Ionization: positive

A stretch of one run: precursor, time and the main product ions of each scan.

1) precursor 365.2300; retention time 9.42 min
Ion m/z: 81.0699, 95.0854, 107.0854, 109.1012, 121.1011, 133.1011, 145.1009, 215.1430, 329.2102, 347.2173
Relative: 83.0, 100.0, 82.3, 85.7, 83.4, 71.4, 72.7, 99.7, 77.4, 69.7

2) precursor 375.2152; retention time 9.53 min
Ion m/z: 81.0699, 95.0490, 95.0854, 107.0854, 109.1011, 119.0855, 133.1007, 145.1012, 357.2033, 375.2131
Relative: 9.9, 11.0, 11.0, 11.9, 10.4, 9.9, 9.1, 9.3, 14.7, 100.0

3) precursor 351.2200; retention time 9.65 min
Ion m/z: 81.0698, 95.0853, 107.0853, 109.1009, 119.0852, 121.1009, 159.1165, 287.1996, 315.1943, 333.2027
Relative: 83.2, 100.0, 98.9, 74.6, 87.1, 85.1, 65.2, 76.6, 93.4, 77.4

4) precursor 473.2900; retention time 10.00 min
Ion m/z: 81.0699, 95.0853, 105.0697, 107.0853, 109.1010, 121.1009, 123.1166, 133.1010, 145.1012, 473.2910
Relative: 18.6, 26.7, 18.3, 21.4, 26.3, 21.5, 19.0, 18.1, 18.0, 100.0

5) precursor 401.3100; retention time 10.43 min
Ion m/z: 81.0698, 83.0855, 93.0697, 95.0854, 107.0853, 109.1010, 119.0853, 121.1008, 133.1008, 383.2578
Relative: 87.2, 55.7, 66.8, 100.0, 78.2, 87.0, 59.7, 60.2, 60.2, 72.4
